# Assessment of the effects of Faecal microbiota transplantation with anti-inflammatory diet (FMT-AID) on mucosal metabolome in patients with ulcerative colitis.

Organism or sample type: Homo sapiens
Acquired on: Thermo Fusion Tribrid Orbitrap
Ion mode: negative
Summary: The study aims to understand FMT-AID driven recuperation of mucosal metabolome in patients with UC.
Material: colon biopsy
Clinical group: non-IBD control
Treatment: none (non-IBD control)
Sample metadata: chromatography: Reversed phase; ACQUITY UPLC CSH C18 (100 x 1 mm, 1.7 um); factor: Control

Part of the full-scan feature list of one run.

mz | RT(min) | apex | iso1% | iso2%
294.9536 | 12.19 | 2.7e4 | - | -
257.9191 | 12.19 | 1.5e4 | - | -
272.8350 | 12.19 | 1.4e4 | - | -
152.0020 | 12.19 | 1.3e4 | - | -
189.9210 | 12.19 | 1.3e4 | - | -
129.9756 | 12.22 | 2.3e5 | - | -
248.9606 | 12.22 | 1.7e5 | - | -
115.9237 | 12.22 | 4.3e4 | - | -
329.8493 | 12.22 | 4.1e4 | - | -
116.9225 | 12.22 | 4.1e4 | - | -
345.0190 | 12.22 | 2.5e4 | - | -
215.0327 | 12.22 | 2.4e4 | - | -
150.9826 | 12.22 | 2.3e4 | - | -
83.9307 | 12.22 | 2.2e4 | - | -
270.9710 | 12.22 | 2.1e4 | - | -
243.0623 | 12.22 | 1.9e4 | - | -
150.9466 | 12.22 | 1.7e4 | - | -
437.2411 | 12.22 | 1.7e4 | - | -
155.8739 | 12.22 | 1.6e4 | - | -
332.9222 | 12.22 | 1.4e4 | - | -
140.9859 | 12.25 | 1.1e5 | - | -
420.2508 | 12.25 | 7.0e4 | 21 | -
201.9060 | 12.25 | 3.7e4 | - | -
234.9117 | 12.25 | 2.1e4 | - | -
540.6464 | 12.25 | 1.9e4 | - | -
520.1329 | 12.25 | 1.7e4 | - | -
264.9346 | 12.25 | 1.7e4 | - | -
374.9069 | 12.25 | 1.6e4 | - | -
152.9783 | 12.25 | 1.4e4 | - | -
267.0729 | 12.25 | 1.3e4 | - | -
233.8610 | 12.28 | 1.1e5 | - | -
121.9044 | 12.28 | 6.5e4 | - | -
194.9057 | 12.28 | 4.5e4 | - | -
213.8797 | 12.28 | 3.5e4 | - | -
194.0457 | 12.28 | 3.2e4 | - | -
232.9147 | 12.31 | 6.3e4 | - | -
121.9438 | 12.31 | 5.2e4 | - | -
300.9024 | 12.31 | 4.1e4 | - | -
243.8899 | 12.31 | 3.3e4 | - | -
159.9792 | 12.31 | 2.8e4 | - | -
116.9256 | 12.31 | 2.6e4 | - | -
175.9685 | 12.31 | 1.7e4 | - | -
148.9495 | 12.34 | 4.6e4 | - | -
306.9194 | 12.34 | 3.8e4 | - | -
207.9674 | 12.34 | 3.8e4 | - | -
253.9188 | 12.34 | 2.7e4 | - | -
228.9601 | 12.34 | 2.5e4 | - | -
296.8905 | 12.34 | 1.5e4 | - | -
172.9578 | 12.34 | 1.3e4 | - | -
222.8858 | 12.34 | 1.3e4 | - | -
245.8870 | 12.34 | 1.3e4 | - | -
265.9508 | 12.34 | 1.3e4 | - | -
119.9468 | 12.37 | 1.6e5 | - | -
120.9075 | 12.37 | 2.6e4 | - | -
322.1146 | 12.37 | 1.9e4 | - | -
114.9898 | 12.37 | 1.6e4 | - | -
151.0258 | 12.37 | 1.4e4 | - | -
122.9754 | 12.37 | 1.3e4 | - | -
174.8870 | 12.40 | 5.4e4 | - | -
238.9317 | 12.40 | 5.4e4 | - | -
150.8893 | 12.40 | 2.3e4 | - | -
131.9513 | 12.40 | 2.2e4 | - | -
251.8716 | 12.40 | 1.3e4 | - | -
279.8667 | 12.42 | 6.6e4 | - | -
154.8983 | 12.42 | 4.1e4 | - | -
331.8463 | 12.42 | 2.8e4 | - | -
240.9108 | 12.42 | 1.8e4 | - | -
357.9220 | 12.42 | 1.5e4 | - | -
237.8553 | 12.42 | 1.4e4 | - | -
170.9440 | 12.45 | 2.1e4 | - | -
161.9027 | 12.45 | 1.4e4 | - | -
174.9515 | 12.45 | 1.3e4 | - | -
136.8629 | 12.48 | 1.8e5 | - | -
193.9518 | 12.48 | 4.4e4 | - | -
289.9345 | 12.48 | 1.8e4 | - | -
238.9367 | 12.48 | 1.8e4 | - | -
302.8994 | 12.48 | 1.6e4 | - | -
228.9027 | 12.48 | 1.6e4 | - | -
116.0715 | 12.48 | 1.4e4 | - | -
201.9322 | 12.48 | 1.3e4 | - | -
281.8637 | 12.51 | 4.5e4 | - | -
136.9643 | 12.51 | 3.1e4 | - | -
289.8953 | 12.51 | 1.5e4 | - | -
339.8780 | 12.54 | 1.6e4 | - | -
232.9318 | 12.54 | 1.3e4 | - | -
104.9537 | 12.57 | 1.1e5 | - | -
219.9514 | 12.57 | 5.1e4 | - | -
317.8306 | 12.57 | 5.0e4 | - | -
138.9800 | 12.57 | 3.9e4 | - | -
143.9339 | 12.57 | 1.5e4 | - | -
384.8627 | 12.57 | 1.4e4 | - | -
225.9236 | 12.57 | 1.3e4 | - | -
171.8317 | 12.60 | 7.5e4 | - | -
438.5670 | 12.60 | 2.8e4 | - | -
205.8832 | 12.60 | 2.2e4 | - | -
176.8839 | 12.60 | 1.8e4 | - | -
201.8891 | 12.63 | 2.2e5 | - | -
169.8337 | 12.63 | 1.9e5 | - | -
167.8365 | 12.63 | 1.7e5 | - | -
157.8992 | 12.63 | 2.6e4 | - | -
